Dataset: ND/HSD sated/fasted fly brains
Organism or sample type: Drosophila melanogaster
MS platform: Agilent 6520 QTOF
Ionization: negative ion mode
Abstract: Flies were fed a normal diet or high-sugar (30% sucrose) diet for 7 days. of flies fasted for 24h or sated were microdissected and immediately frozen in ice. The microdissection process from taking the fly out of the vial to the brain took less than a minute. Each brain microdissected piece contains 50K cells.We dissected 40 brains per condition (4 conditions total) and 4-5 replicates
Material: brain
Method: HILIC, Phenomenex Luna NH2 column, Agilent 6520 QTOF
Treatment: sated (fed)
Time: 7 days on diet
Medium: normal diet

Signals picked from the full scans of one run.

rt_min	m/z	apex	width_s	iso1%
12.11	558.593	8.6e3	26	-
12.11	272.794	8.3e3	23	-
12.11	210.841	6.3e3	26	-
12.11	564.584	6.1e3	26	-
12.11	384.717	5.5e3	24	-
12.11	386.714	5.3e3	24	-
12.11	957.971	4.6e3	37	-
12.11	208.844	4.5e3	24	-
12.11	212.838	3.2e3	24	-
12.11	956.975	3.1e3	23	-
12.11	790.429	2.6e3	28	-
12.11	518.252	2.5e3	12	27
12.13	330.918	5.1e3	28	-
12.13	332.915	2.7e3	26	19
12.18	1033.987	2.8e3	35	22
12.23	117.011	1.4e4	12	-
12.23	280.939	2.8e3	12	-
12.25	119.009	4.9e3	12	-
12.25	222.979	4.3e3	12	-
12.25	445.020	2.4e3	12	-
12.26	806.001	9.6e3	12	20
12.26	119.075	4.8e3	12	-
12.26	363.021	4.7e3	12	17
12.26	403.016	3.8e3	12	-
12.26	362.939	3.2e3	9	-
12.26	152.980	3.0e3	12	-
12.26	262.974	2.6e3	12	-
12.30	141.058	1.3e5	12	5
12.30	304.982	6.1e3	12	-
12.30	469.065	4.6e3	12	-
12.30	321.015	4.2e3	12	-
12.30	509.052	2.5e3	11	-
12.30	550.978	2.5e3	12	-
12.30	306.979	2.4e3	12	-
12.30	533.011	2.2e3	12	-
12.33	345.057	9.9e3	12	-
12.33	223.063	9.6e3	12	-
12.33	173.000	5.3e3	12	-
12.33	232.968	4.8e3	12	-
12.33	154.103	4.3e3	12	-
12.33	154.986	4.1e3	12	-
12.33	468.981	3.5e3	12	18
12.33	175.085	3.3e3	12	-
12.33	575.023	2.8e3	8	-
12.35	305.065	1.4e4	12	12
12.35	387.066	1.1e4	12	-
12.35	177.026	9.7e3	12	-
12.35	386.983	5.7e3	12	-
12.35	263.055	4.0e3	12	-
12.35	508.975	2.4e3	12	-
12.35	286.949	2.3e3	11	-
12.36	329.026	1.1e4	12	-
12.36	427.056	5.1e3	12	-
12.36	493.026	4.7e3	12	-
12.36	281.018	3.8e3	12	-
12.40	305.022	1.3e4	28	13
12.40	387.024	1.0e4	26	-
12.40	223.019	8.7e3	32	-
12.40	142.020	6.4e3	38	-
12.40	118.969	5.0e3	19	-
12.40	492.988	4.8e3	33	-
12.40	508.942	2.5e3	16	-
12.40	509.015	2.5e3	16	-
12.40	444.978	2.4e3	20	-
12.43	345.014	9.8e3	37	-
12.43	304.938	5.7e3	21	-
12.43	574.990	2.7e3	27	-
12.43	152.938	2.7e3	24	-
12.45	410.986	9.8e3	37	-
12.45	386.940	5.7e3	21	-
12.46	222.935	3.6e3	30	-
12.46	532.977	2.7e3	32	-
12.50	280.971	3.5e3	30	-
12.51	218.102	3.2e3	17	-
12.53	286.899	2.3e3	35	-
12.58	450.976	3.9e3	37	-
12.65	246.897	3.0e3	32	-
12.65	352.861	2.8e3	54	-
12.66	516.949	2.3e3	37	-
12.70	328.983	1.3e4	44	-
12.70	286.972	6.0e3	50	-
12.70	434.947	3.5e3	46	-
12.71	128.035	2.5e3	16	-
12.80	368.975	5.8e3	45	-
12.83	352.944	4.7e3	50	-
12.85	246.980	1.3e4	53	-
12.86	198.966	3.4e3	33	-
12.95	310.931	2.4e3	28	-
12.98	176.983	1.5e4	92	-
12.98	204.969	4.8e3	68	-
12.98	270.940	4.4e3	59	-
12.98	198.964	3.9e3	53	-
12.98	276.942	2.3e3	74	-
12.98	94.981	2.3e3	88	-
13.06	294.902	4.9e3	53	-
13.08	334.895	3.0e3	50	-
13.08	400.867	2.6e3	55	-
13.11	228.931	3.3e3	62	-
13.11	705.991	2.6e3	102	-
13.20	188.939	9.6e3	79	-
13.41	122.967	2.8e3	109	-
13.86	254.959	3.2e3	74	-
13.88	194.939	3.3e3	155	-
14.00	131.082	2.6e3	82	-
14.01	254.960	2.5e3	34	-
14.03	173.104	7.6e3	88	-
14.10	207.069	3.3e3	242	-
14.15	978.986	3.2e3	15	102
14.33	964.970	3.6e3	14	92
14.35	204.913	2.8e3	110	-
14.36	156.952	2.8e3	128	-
14.45	195.083	2.4e3	29	-
14.48	195.050	3.1e3	19	-
14.60	337.077	3.3e3	17	14
15.70	154.012	1.1e4	15	-
15.73	132.030	7.9e4	15	5
15.73	169.985	9.2e3	13	-
15.75	287.049	5.6e3	11	-
15.75	303.023	4.6e3	10	-
15.75	115.004	4.2e3	15	-
15.86	301.065	2.5e3	15	-
15.93	146.046	6.9e4	14	7
15.93	540.053	1.1e4	14	22
15.93	128.035	8.9e3	13	-
15.95	168.027	7.6e3	14	6
15.95	578.008	2.4e3	13	21
15.96	184.001	8.1e3	14	7
15.96	662.100	6.7e3	13	30
16.30	132.936	3.7e3	148	-
16.31	806.989	3.5e3	41	20
16.31	705.991	2.9e3	27	-
16.31	220.887	2.5e3	76	-
16.51	138.941	2.8e3	158	-
16.86	210.917	2.8e3	149	-
16.95	217.083	3.3e3	13	-
17.03	207.069	2.5e3	155	-
17.03	445.052	2.4e3	10	15
17.11	274.104	6.7e3	12	-
17.74	258.038	3.2e3	10	-
17.76	172.958	2.8e4	191	-
17.78	136.937	5.4e3	172	-
17.78	174.956	2.8e3	181	-
17.81	173.957	3.2e3	180	-
17.83	370.867	2.5e3	39	-
17.84	210.921	2.5e3	14	-
18.24	560.139	4.2e3	12	25
18.31	234.923	4.1e3	78	-
18.33	288.909	5.0e3	43	18
18.34	232.925	2.9e4	83	-
18.34	154.947	2.0e4	178	-
18.34	286.912	1.1e4	63	-
18.34	292.892	9.9e3	85	-
18.34	208.935	5.4e3	40	-
18.34	310.902	5.1e3	80	25
18.34	364.889	4.1e3	59	-
18.34	370.869	3.3e3	53	-
18.36	233.924	4.6e3	82	-
18.44	306.077	1.9e4	24	14
18.51	352.858	2.3e3	84	34
18.63	258.921	4.0e3	84	-
18.64	288.910	4.4e3	23	-
18.64	210.929	2.9e3	34	-
18.71	534.809	2.4e3	18	48
18.73	336.899	7.3e3	44	25
18.73	396.865	6.8e3	23	34
18.73	248.974	6.6e3	12	-
18.73	474.842	5.5e3	12	36
18.74	329.030	2.2e4	8	14
18.74	291.084	1.6e4	4	12
18.76	248.971	6.7e3	10	-
18.76	351.012	3.2e3	8	-
18.78	261.072	3.1e3	6	14
18.79	188.056	1.2e4	8	10
18.79	344.005	7.7e3	8	12
18.83	115.004	6.0e3	10	-
18.86	174.041	2.9e5	10	8
18.86	130.051	5.1e4	10	6
18.86	196.023	6.7e3	9	-
18.86	88.041	6.2e3	9	-
18.86	371.071	3.7e3	7	24
18.86	112.040	2.3e3	10	-
18.88	88.042	6.0e3	12	-
18.88	156.030	5.3e3	10	13
18.88	211.996	2.7e3	10	-
18.89	114.019	6.7e3	10	-
19.01	136.953	3.8e3	5	-
19.03	133.030	1.4e4	7	-
19.04	137.044	3.2e4	7	-
19.04	119.036	9.6e3	11	-
19.06	154.963	1.5e4	5	-
19.08	237.005	2.6e3	7	-
19.13	171.015	5.3e3	7	-
19.13	326.966	3.1e3	7	-
19.13	531.103	3.1e3	8	-
19.13	307.004	2.6e3	8	-
19.14	265.050	5.7e4	8	-
19.14	259.031	8.9e3	7	-
19.14	343.028	6.4e3	9	-
19.14	498.980	4.2e3	10	19
19.14	96.977	3.6e3	8	-
19.14	531.096	3.1e3	9	-
19.14	229.022	3.1e3	8	-
19.16	421.004	7.0e3	9	-
19.16	136.944	4.2e3	8	-
19.16	112.047	3.5e3	9	-
19.16	258.929	3.4e3	8	-
19.18	174.047	2.6e4	14	-
19.18	188.968	2.5e3	7	-
19.18	190.025	2.4e3	8	-
19.19	175.051	7.0e3	8	-
19.19	266.946	3.6e3	11	-
19.23	474.847	2.9e3	17	-
19.24	606.078	1.3e4	11	24
19.24	292.898	5.3e3	14	22
19.24	286.918	2.3e3	19	-
19.26	130.054	4.7e3	8	-
19.26	425.083	4.7e3	13	-
19.26	233.928	2.3e3	8	-
19.28	258.923	3.9e3	18	-
19.29	474.842	3.0e3	14	-
19.34	288.949	5.0e3	6	13
19.36	565.048	8.1e3	9	22
19.36	136.939	5.1e3	17	10
19.36	366.929	3.0e3	8	19
19.38	232.926	1.1e4	14	-
19.38	286.913	2.6e3	13	-
19.39	310.904	2.4e3	15	-
19.43	136.937	4.5e3	15	-
19.44	275.091	4.5e3	8	12
19.46	173.958	2.6e3	15	-
19.49	502.010	1.1e4	5	25
19.49	579.987	4.8e3	6	33
19.51	346.056	1.2e5	7	13
19.51	361.075	2.9e4	7	-
19.51	424.033	1.1e4	5	17
19.51	368.038	6.0e3	7	20
19.51	693.119	3.0e3	6	31
19.51	439.051	3.0e3	5	-
19.51	384.013	2.5e3	6	-
19.51	406.022	2.5e3	6	23
19.53	291.083	8.2e3	5	-
19.53	360.073	3.5e3	7	-
19.54	459.050	3.1e3	6	-
19.54	466.013	3.1e3	7	-
19.56	444.031	1.0e4	6	12
19.56	112.937	3.2e3	6	-
19.64	187.001	3.0e3	13	-
19.66	121.030	2.4e5	18	8
19.66	165.019	2.0e5	18	9
19.66	77.041	1.5e4	18	7
19.66	284.978	3.6e3	13	-
19.78	176.938	5.9e3	24	-
19.79	334.877	3.0e3	24	-
19.86	198.919	3.0e3	26	-
19.88	216.928	6.2e3	27	-
19.89	194.946	5.1e3	25	-
19.91	174.947	3.2e4	36	-
19.91	254.915	5.1e3	26	-
19.94	236.904	5.8e3	23	9
19.98	296.872	4.2e3	16	-
19.99	314.883	7.1e3	7	11
19.99	434.817	3.6e3	16	-
19.99	336.892	2.4e3	12	-
20.01	312.891	1.0e4	14	21
20.01	374.848	4.5e3	15	18
20.03	338.889	3.5e3	16	27
20.03	176.941	3.3e3	9	-
20.03	392.858	2.5e3	13	20
20.04	234.914	1.5e4	16	-
20.04	252.924	8.5e3	15	-
20.04	294.881	5.4e3	14	-
20.04	372.858	5.1e3	13	21
20.04	390.867	4.8e3	15	29
20.04	330.900	4.6e3	11	-
20.04	408.878	2.9e3	9	22
20.04	476.830	2.8e3	14	34
20.04	432.824	2.3e3	16	27
20.08	272.871	2.3e3	44	-
20.09	291.083	9.9e3	23	13
20.16	121.030	1.7e5	17	8
20.16	165.019	1.4e5	16	9
20.16	77.041	1.2e4	16	-
20.18	187.001	2.4e3	9	-
20.23	386.033	7.8e3	9	16
20.31	194.937	2.4e3	10	-
20.34	633.126	3.2e3	11	28
20.34	305.068	2.7e3	12	29
20.36	611.144	2.7e4	10	28
20.39	272.882	1.0e4	10	-
20.39	116.928	2.5e3	11	-
20.41	194.908	9.6e3	10	-
20.41	350.859	4.1e3	14	-
20.43	274.882	2.6e3	30	-
20.48	643.116	4.1e3	10	27
20.61	362.051	1.8e4	10	14
20.61	370.020	2.5e3	10	-
20.71	194.937	3.2e3	14	-
20.74	210.918	2.8e3	18	-
21.04	194.933	2.7e3	13	-
21.06	347.040	3.2e4	9	14
21.06	502.994	5.7e3	8	24
21.06	369.023	2.6e3	10	-
21.06	580.970	2.6e3	9	38
21.08	425.017	3.2e3	9	23
21.23	210.918	2.4e3	33	-
21.48	286.912	3.3e3	43	-
21.49	210.921	2.8e3	7	-
21.64	116.026	1.5e4	14	-
21.64	456.968	5.7e3	18	-
21.64	134.036	3.1e3	13	-
21.66	196.037	2.7e3	12	-
21.66	294.993	2.4e3	15	-
21.68	197.040	9.4e4	13	-
21.68	378.990	2.7e4	16	15
21.68	191.020	1.5e4	14	9
21.68	301.013	1.2e4	14	9
21.69	377.994	7.3e3	16	-
21.69	372.970	4.5e3	19	-
21.69	300.016	3.7e3	14	-
21.69	205.035	2.8e3	18	12
21.98	476.838	2.3e3	74	-
22.16	167.979	6.7e3	9	-
22.16	234.918	5.5e3	37	-
22.16	401.910	3.6e3	11	-
22.16	210.918	3.4e3	61	-
22.18	323.933	7.6e3	11	16
22.18	227.945	3.1e3	9	-
22.18	479.886	2.4e3	12	30
22.19	245.956	4.0e3	10	-
22.19	78.960	2.5e3	9	-
22.19	149.968	2.5e3	10	-
22.38	233.924	3.1e3	50	-
22.59	194.938	3.8e3	70	-
22.63	155.947	4.6e3	103	-
22.69	440.039	2.5e3	12	-
22.71	441.041	1.2e4	12	-
22.73	426.022	1.4e4	12	14
22.99	517.037	3.1e3	18	28
23.01	194.938	4.1e3	56	-
23.03	343.072	2.3e3	22	33
23.13	345.008	3.2e3	11	-
23.16	338.987	2.4e3	13	-
23.36	230.529	3.9e3	11	-
23.36	462.066	2.6e3	12	22
23.59	234.919	5.2e3	93	-
23.59	517.851	2.4e3	73	-
23.61	270.881	3.1e3	154	-
23.83	805.986	2.8e4	13	18
23.83	1040.040	2.0e4	4	26
23.83	119.036	9.9e3	11	7
23.83	982.999	5.9e3	8	21
23.83	957.972	3.6e3	4	13
23.83	705.991	3.5e3	13	15
24.09	427.005	2.4e3	13	-
24.68	312.898	3.6e3	270	-
25.04	257.925	2.7e3	142	-
25.28	274.881	3.4e3	209	-
25.43	210.919	3.8e3	182	-
26.01	552.818	2.7e3	375	-
26.08	194.939	4.6e3	177	11
26.08	257.925	2.8e3	147	-
26.09	136.937	1.6e4	330	-
26.09	173.958	9.5e3	312	-
26.09	156.946	5.5e3	272	-
26.13	233.925	4.6e3	338	-
26.13	656.792	2.5e3	288	-
26.13	577.819	2.4e3	237	-
26.14	578.816	5.2e3	364	-
26.14	500.839	3.1e3	343	-
26.18	293.891	4.1e3	273	-
26.19	430.835	2.7e3	178	-
26.23	259.921	2.3e3	242	-
26.24	172.958	8.9e4	335	-
26.24	335.902	8.5e3	341	-
26.24	338.897	7.1e3	302	-
26.24	535.808	3.4e3	373	-
26.24	214.914	2.7e3	102	-
26.24	318.888	2.5e3	323	-
26.36	414.874	6.1e3	380	-
26.36	234.920	6.1e3	204	12
26.36	476.840	5.4e3	461	-
26.36	192.903	2.7e3	297	-
26.36	594.776	2.4e3	269	-
26.38	154.948	6.2e4	333	-
26.38	336.899	3.4e4	384	-
26.38	174.955	9.0e3	339	-
26.38	534.809	7.7e3	446	-
26.38	155.947	7.1e3	275	-
26.38	395.868	5.8e3	443	-
26.38	370.868	5.3e3	334	-
26.38	352.858	5.2e3	350	-
26.38	210.919	4.4e3	80	-
26.38	116.963	3.2e3	364	-
26.38	270.882	3.1e3	193	-
26.38	536.807	3.0e3	397	-
26.38	457.832	2.7e3	371	-
26.38	166.023	2.4e3	206	-
26.39	294.889	3.9e3	335	21
26.41	132.936	2.9e3	55	-
26.41	579.816	2.5e3	359	-
